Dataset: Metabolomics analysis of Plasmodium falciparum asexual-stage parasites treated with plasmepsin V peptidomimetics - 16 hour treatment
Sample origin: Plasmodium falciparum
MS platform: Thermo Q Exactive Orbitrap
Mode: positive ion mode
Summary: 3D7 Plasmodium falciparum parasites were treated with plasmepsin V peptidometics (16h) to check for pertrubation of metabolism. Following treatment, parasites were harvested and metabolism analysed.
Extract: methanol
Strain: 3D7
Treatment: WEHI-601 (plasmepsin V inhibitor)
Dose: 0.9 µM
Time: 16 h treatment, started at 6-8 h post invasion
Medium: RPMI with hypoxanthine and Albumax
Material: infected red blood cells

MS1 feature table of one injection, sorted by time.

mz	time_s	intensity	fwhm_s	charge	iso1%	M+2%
832.311	525	4.7e4	19	-	-	-
1242.700	525	4.7e4	10	-	-	-
173.043	525	4.5e4	10	-	-	-
665.817	525	3.8e4	11	-	-	-
236.073	526	6.5e4	6	-	-	-
128.963	526	4.9e4	10	-	-	-
235.688	526	4.6e4	15	-	-	-
148.039	526	4.4e4	6	-	-	-
151.061	527	3.7e5	11	-	-	-
256.059	527	1.3e5	43	-	-	-
343.160	527	9.7e4	13	-	-	-
251.164	527	8.8e4	13	-	-	-
194.084	527	7.7e4	22	-	-	-
166.975	527	7.3e4	18	-	-	-
218.110	527	6.7e4	38	-	-	-
466.842	527	6.3e4	13	-	-	-
190.107	527	6.2e4	23	-	-	-
558.201	527	5.4e4	10	-	-	-
159.149	527	5.0e4	13	-	-	-
215.129	527	4.2e4	23	-	-	-
183.101	527	4.1e4	5	-	-	-
162.076	527	4.0e4	5	-	-	-
352.754	528	6.3e4	7	-	-	-
495.882	528	4.9e4	8	-	-	-
348.773	528	4.6e4	10	-	-	-
748.328	528	4.3e4	18	-	-	-
1095.248	528	3.9e4	8	-	-	-
759.821	528	3.6e4	21	-	-	-
957.782	529	1.0e5	20	-	-	-
1200.711	529	5.4e4	12	-	-	-
95.060	529	4.3e4	7	-	-	-
663.847	530	1.6e5	91	-	-	-
1011.266	530	5.1e4	10	-	-	-
1158.713	530	4.9e4	14	-	-	-
266.150	530	4.8e4	10	-	-	-
875.771	530	3.8e4	20	-	-	-
674.836	531	1.8e5	110	-	-	-
158.154	531	6.3e4	18	-	-	-
235.921	531	5.8e4	11	-	-	-
592.800	532	5.6e4	5	-	-	-
330.110	532	4.0e4	7	-	-	-
791.789	533	4.8e4	5	-	-	-
696.818	534	6.0e4	6	-	-	-
362.142	534	4.4e4	10	-	-	-
928.754	534	4.2e4	13	-	-	-
969.273	534	4.1e4	6	-	-	-
843.299	537	6.9e4	4	-	-	-
592.832	537	6.7e4	9	-	-	-
717.330	537	5.9e4	5	-	-	-
1125.743	537	4.7e4	11	-	-	-
383.120	537	4.5e4	10	-	-	-
342.244	537	3.9e4	10	-	-	-
361.139	538	1.8e5	12	-	-	-
132.065	538	1.0e5	20	-	-	-
340.225	538	8.9e4	67	-	-	-
864.784	538	6.9e4	17	-	-	-
633.849	538	4.5e4	10	-	-	-
146.081	538	4.4e4	13	-	-	-
612.835	539	7.9e4	10	-	-	-
166.975	539	6.3e4	10	-	-	-
1011.764	539	4.2e4	15	-	-	-
915.792	540	1.1e5	92	-	-	-
222.112	540	5.3e4	9	-	-	-
996.767	540	5.0e4	6	-	-	-
352.754	540	4.8e4	12	-	-	-
227.138	540	3.9e4	14	-	-	-
453.238	540	3.6e4	8	-	-	-
435.854	540	5.2e4	8	-	-	-
274.122	540	4.8e4	13	-	-	-
208.083	540	4.6e4	12	-	-	-
843.801	540	4.5e4	17	-	-	-
749.799	540	3.8e4	20	-	-	-
1094.747	541	8.5e4	67	-	-	-
1178.729	541	8.2e4	17	-	-	-
759.319	541	5.2e4	10	-	-	-
146.117	541	5.1e4	5	-	-	-
414.234	542	1.2e5	18	-	-	-
601.846	542	1.0e5	57	-	-	-
506.873	542	8.0e4	10	-	-	-
252.133	542	5.2e4	12	-	-	-
1147.727	542	4.8e4	5	-	-	-
1262.709	542	4.6e4	33	-	-	-
217.180	542	4.1e4	15	-	-	-
137.065	542	4.1e4	4	-	-	-
1116.733	543	7.5e4	5	-	-	-
218.116	543	5.7e4	9	-	-	-
85.028	544	6.4e4	8	-	-	-
717.830	544	5.9e4	26	-	-	-
128.936	544	4.9e4	5	-	-	-
1220.718	545	9.7e4	26	-	-	-
1242.701	545	4.9e4	24	-	-	-
215.048	545	4.8e4	6	-	-	-
124.087	545	4.3e4	8	-	-	-
707.810	545	4.0e4	10	-	-	-
895.782	546	8.4e4	18	-	-	-
1063.746	546	6.4e4	15	-	-	-
928.756	546	4.1e4	12	-	-	-
212.033	547	1.1e5	22	-	-	-
424.278	547	4.1e4	7	-	-	-
304.248	547	3.7e4	29	-	-	-
1189.720	548	8.3e4	7	-	-	-
85.028	548	7.0e4	5	-	-	-
801.312	548	5.7e4	8	-	-	-
916.292	548	4.2e4	9	-	-	-
308.567	548	4.0e4	11	3	57	-
1052.758	549	1.7e5	111	-	-	-
885.293	549	5.2e4	6	-	-	-
128.943	549	4.9e4	10	-	-	-
748.329	549	3.7e4	15	-	-	-
186.123	550	9.2e4	104	-	-	-
453.277	550	7.1e4	13	-	-	-
948.766	550	5.9e4	8	-	-	-
145.097	550	4.9e4	4	-	-	-
194.045	551	7.8e4	16	-	-	-
698.787	551	6.1e4	10	-	-	-
235.688	551	5.4e4	13	-	-	-
118.122	551	4.3e4	19	-	-	-
475.872	551	4.0e4	13	-	-	-
298.150	552	1.0e5	13	-	-	-
497.855	552	5.0e4	14	-	-	-
257.150	552	4.1e4	15	-	-	-
853.791	553	1.4e5	8	-	-	-
466.841	553	7.5e4	15	-	-	-
391.283	554	2.6e5	162	-	-	-
258.278	554	1.4e5	36	-	-	-
131.162	554	1.3e5	32	-	-	-
682.517	554	5.2e4	10	-	-	-
1125.746	554	4.8e4	11	-	-	-
276.195	555	7.0e4	34	-	-	-
1041.763	555	6.0e4	19	-	-	-
158.154	555	5.5e4	8	-	-	-
302.564	555	5.4e4	19	-	-	-
958.282	555	5.3e4	13	-	-	-
373.232	556	2.0e5	45	1	22	-
621.855	556	1.4e5	17	-	-	-
462.849	556	6.9e4	23	-	-	-
675.338	556	4.2e4	11	-	-	-
1095.248	556	4.2e4	5	-	-	-
969.274	556	4.0e4	18	2	144	-
243.160	557	7.7e4	12	-	-	-
329.005	557	6.1e4	15	-	-	-
873.800	558	1.4e5	17	-	-	-
413.148	558	8.3e4	12	-	-	-
1032.750	558	6.1e4	12	-	-	-
150.112	558	4.3e4	17	-	-	-
1011.265	558	4.3e4	10	2	103	-
255.145	559	5.5e4	17	-	-	-
296.051	559	5.0e4	26	-	-	-
340.203	559	4.8e4	10	-	-	-
177.054	559	4.3e4	7	-	-	-
210.133	560	1.9e5	16	-	-	-
212.116	560	6.0e4	15	-	-	-
185.042	560	5.6e4	10	-	-	-
1273.701	560	5.0e4	16	-	-	-
539.847	560	5.0e4	6	-	-	-
633.849	560	4.7e4	13	-	-	-
348.773	560	4.3e4	10	-	-	-
193.143	560	4.0e4	10	-	-	-
128.963	560	3.7e4	8	-	-	-
759.821	560	3.7e4	10	-	-	-
169.949	560	3.7e4	10	-	-	-
705.837	560	1.8e5	52	-	-	-
769.809	560	1.1e5	12	-	-	-
592.798	560	5.6e4	6	-	-	-
142.086	560	4.9e4	12	-	-	-
381.122	560	4.1e4	11	-	-	-
156.077	560	3.9e4	31	-	-	-
612.836	561	7.4e4	5	-	-	-
413.789	561	7.0e4	10	-	-	-
1116.726	561	4.0e4	11	-	-	-
265.179	561	3.8e4	15	-	-	-
114.066	562	2.2e5	13	-	-	-
205.086	562	4.4e4	8	-	-	-
559.855	563	5.6e4	9	-	-	-
1158.716	563	4.9e4	7	-	-	-
393.311	563	4.3e4	21	-	-	-
780.801	564	5.3e4	5	-	-	-
158.117	565	1.6e5	16	-	-	-
128.070	565	4.4e4	6	-	-	-
300.204	566	8.7e4	7	-	-	-
453.277	566	6.5e4	12	-	-	-
343.197	567	2.5e5	22	1	22	-
130.966	567	9.4e4	21	-	-	-
769.810	567	9.3e4	4	-	-	-
162.076	567	7.6e4	10	-	-	-
225.098	568	2.6e5	15	-	-	-
200.128	568	2.2e5	20	1	11	-
245.186	568	6.7e4	9	-	-	-
231.134	568	4.1e4	19	-	-	-
456.351	569	6.7e4	18	-	-	-
114.055	569	5.6e4	7	-	-	-
760.789	569	4.5e4	7	-	-	-
236.072	570	7.1e4	21	-	-	-
832.311	570	5.5e4	11	-	-	-
340.181	571	6.0e4	8	-	-	-
192.123	571	6.0e4	14	-	-	-
212.056	571	5.5e4	9	-	-	-
853.790	572	9.8e4	7	-	-	-
284.221	572	5.9e4	38	-	-	-
250.188	572	5.3e4	7	-	-	-
104.070	573	9.7e4	28	-	-	-
174.076	573	7.0e4	19	-	-	-
751.896	573	5.6e4	3	-	-	-
99.091	573	3.9e4	12	-	-	-
769.809	574	7.9e4	6	-	-	-
340.327	574	4.2e4	16	-	-	-
452.359	575	6.3e4	5	-	-	-
349.766	576	1.8e5	25	-	-	-
279.158	576	1.7e5	127	-	-	-
895.780	576	7.3e4	6	-	-	-
203.103	576	5.6e4	5	-	-	-
703.496	576	5.5e4	7	-	-	-
131.118	576	5.5e4	9	-	-	-
786.597	576	4.9e4	10	-	-	-
219.097	577	1.3e5	12	-	-	-
100.112	577	9.9e4	9	-	-	-
226.180	577	5.2e4	9	-	-	-
212.129	577	4.3e4	12	-	-	-
560.738	578	4.5e4	12	-	-	-
762.884	578	8.4e4	7	-	-	-
616.175	579	1.1e5	20	-	-	-
709.903	579	8.7e4	21	-	-	-
241.081	579	4.1e4	9	-	-	-
294.154	579	3.8e4	18	-	-	-
347.123	580	1.6e5	12	-	-	-
316.014	580	1.1e5	11	-	-	-
239.202	580	9.0e4	10	-	-	-
171.113	581	4.2e5	155	-	-	-
179.106	581	2.4e5	38	-	-	-
195.101	581	2.2e5	150	-	-	-
268.190	581	1.8e5	12	-	-	-
210.050	581	1.7e5	13	-	-	-
418.200	581	1.6e5	12	1	14	-
235.080	581	1.5e5	24	-	-	-
200.097	581	1.4e5	5	-	-	-
99.091	581	1.3e5	4	-	-	-
212.074	581	1.3e5	13	-	-	-
814.685	581	1.0e5	6	-	-	-
149.023	582	4.0e5	166	-	-	-
239.138	582	2.0e5	14	-	-	-
225.131	582	1.1e5	11	-	-	-
222.112	582	8.6e4	7	-	-	-
663.846	583	9.8e4	9	-	-	-
599.400	583	8.3e4	7	-	-	-
679.449	583	4.2e4	11	-	-	-
350.267	583	4.0e4	15	-	-	-
250.042	584	2.4e5	14	-	-	-
239.059	584	2.2e5	13	-	-	-
404.184	585	3.4e5	14	-	-	-
194.084	585	1.5e5	8	-	-	-
99.091	585	1.5e5	5	-	-	-
251.164	585	1.3e5	8	-	-	-
202.144	585	9.9e4	10	-	-	-
244.111	588	4.0e5	13	-	-	-
286.974	589	1.2e5	10	-	-	-
472.375	589	1.2e5	18	-	-	-
139.045	589	1.2e5	10	-	-	-
138.037	589	6.5e4	8	-	-	-
239.145	590	2.2e5	10	-	-	-
99.091	590	1.9e5	10	-	-	-
667.913	590	6.4e4	15	-	-	-
212.086	591	1.3e5	10	-	-	-
137.085	592	3.5e5	11	-	-	-
110.035	592	2.2e5	11	-	-	-
399.123	593	2.0e5	11	-	-	-
175.001	593	1.8e5	12	-	-	-
200.128	593	3.4e5	14	-	-	-
197.078	593	2.5e5	8	-	-	-
348.973	593	9.3e4	7	-	-	-
370.115	593	6.5e4	14	-	-	-
239.993	593	5.7e4	8	-	-	-
160.024	594	2.8e5	20	-	-	-
329.181	594	2.0e5	15	-	-	-
441.090	594	7.5e4	12	-	-	-
349.765	595	1.7e5	7	-	-	-
384.140	596	1.7e5	5	-	-	-
137.000	596	1.7e5	8	-	-	-
261.102	596	1.0e5	17	-	-	-
419.107	597	1.7e5	6	-	-	-
464.882	597	8.4e4	6	-	-	-
239.197	597	7.8e4	18	-	-	-
200.054	597	6.5e4	11	-	-	-
702.979	598	2.0e5	15	-	-	-
411.015	598	1.9e5	18	-	-	-
137.021	598	1.5e5	9	-	-	-
274.935	598	7.3e4	6	-	-	-
349.264	599	4.0e5	18	-	-	-
99.091	599	2.0e5	4	-	-	-
268.140	600	4.1e5	14	-	-	-
88.076	602	1.5e5	6	-	-	-
239.204	604	3.7e5	14	-	-	-
473.015	604	1.9e5	10	-	-	-
299.137	604	7.2e4	6	-	-	-
239.159	606	2.1e5	8	-	-	-
302.114	607	2.9e5	13	-	-	-
535.016	607	2.2e5	7	-	-	-
451.007	607	1.5e5	7	-	-	-
381.121	608	1.8e5	11	-	-	-
144.108	608	9.7e4	8	-	-	-
131.053	609	2.2e5	7	-	-	-
279.098	609	1.7e5	14	-	-	-
499.686	609	1.5e5	6	-	-	-
616.176	610	1.9e5	4	-	-	-
627.130	610	1.4e5	6	-	-	-
263.094	611	2.1e5	5	-	-	-
285.065	611	2.0e5	18	-	-	-
261.117	612	2.7e5	10	-	-	-
145.105	613	3.9e5	16	-	-	-
221.093	613	2.8e5	8	-	-	-
239.195	613	2.7e5	7	-	-	-
88.075	613	2.0e5	6	-	-	-
247.092	613	2.0e5	10	-	-	-
629.726	613	1.9e5	6	-	-	-
248.149	613	1.9e5	6	-	-	-
299.137	614	2.4e5	6	-	-	-
214.100	614	2.2e5	9	-	-	-
340.237	614	1.4e5	11	-	-	-
249.184	615	3.2e5	164	-	-	-
235.080	615	2.3e5	8	-	-	-
390.129	616	3.8e5	8	-	-	-
204.103	616	3.5e5	6	-	-	-
261.142	616	2.0e5	9	-	-	-
152.031	616	1.1e5	7	-	-	-
239.209	617	3.1e5	6	-	-	-
216.058	617	2.5e5	11	-	-	-
264.086	617	1.3e5	14	-	-	-
436.146	619	3.4e5	6	-	-	-
85.028	619	3.4e5	15	-	-	-
627.131	620	1.7e5	9	-	-	-
243.105	621	1.5e5	11	-	-	-
277.062	622	3.5e5	12	-	-	-
651.708	625	4.2e5	5	-	-	-
532.159	627	2.6e5	7	-	-	-
351.752	628	2.9e5	5	-	-	-
113.107	629	2.7e5	9	-	-	-
476.937	630	2.6e5	8	-	-	-
108.487	631	1.9e5	8	-	-	-
465.274	633	2.9e5	10	-	-	-
857.832	633	2.9e5	6	-	-	-
108.372	633	2.3e5	7	-	-	-
477.317	634	3.7e5	9	-	-	-
92.044	634	1.5e5	14	-	-	-
299.137	637	2.4e5	8	-	-	-
771.255	638	2.4e5	9	-	-	-
452.189	639	1.8e5	6	-	-	-
277.062	639	4.3e5	6	-	-	-
681.516	640	3.9e5	10	-	-	-
302.114	640	1.7e5	5	-	-	-
349.263	641	2.9e5	7	-	-	-
192.138	641	1.8e5	6	-	-	-
627.130	642	3.1e5	7	-	-	-
118.101	642	2.8e5	6	-	-	-
389.033	642	2.8e5	12	-	-	-
171.113	643	4.0e5	187	-	-	-
118.074	643	2.5e5	15	-	-	-
239.064	645	4.3e5	7	-	-	-
140.068	645	2.2e5	12	-	-	-
257.147	645	2.1e5	6	-	-	-
436.146	645	1.6e5	4	-	-	-
236.073	645	1.4e5	3	-	-	-
119.083	646	3.7e5	13	-	-	-
702.495	646	2.3e5	7	-	-	-
268.190	646	2.1e5	7	-	-	-
132.084	646	1.3e5	6	-	-	-
118.101	647	4.0e5	9	-	-	-
118.118	647	2.5e5	6	-	-	-
373.232	647	1.4e5	5	-	-	-
697.537	647	1.3e5	31	-	-	-
413.789	647	7.3e4	8	-	-	-
470.402	647	5.5e4	10	-	-	-
216.058	648	3.4e5	11	-	-	-
263.196	648	1.9e5	4	-	-	-
176.066	648	1.6e5	7	-	-	-
118.067	648	1.2e5	7	-	-	-
276.156	648	1.1e5	8	-	-	-
137.046	649	2.5e5	28	-	-	-
118.121	649	2.2e5	13	-	-	-
282.030	649	1.6e5	11	-	-	-
171.149	649	1.3e5	23	-	-	-
118.105	649	1.1e5	10	-	-	-
133.099	649	9.4e4	9	-	-	-
462.348	649	9.3e4	7	-	-	-
472.376	649	8.5e4	14	-	-	-
132.094	650	1.4e5	9	-	-	-
813.680	650	8.5e4	22	-	-	-
195.065	650	4.9e4	10	-	-	-
387.993	651	1.8e5	10	-	-	-
132.115	651	1.0e5	9	-	-	-
322.022	651	7.7e4	9	-	-	-
284.221	651	7.6e4	11	-	-	-
159.027	651	7.5e4	9	-	-	-
343.189	652	2.6e5	13	-	-	-
132.091	652	2.2e5	10	-	-	-
616.175	652	1.5e5	42	1	50	-
227.113	652	1.5e5	15	-	-	-
132.121	652	1.4e5	8	-	-	-
595.977	652	1.1e5	7	-	-	-
132.085	652	9.3e4	5	-	-	-
297.144	652	7.8e4	10	-	-	-
88.075	652	6.9e4	6	-	-	-
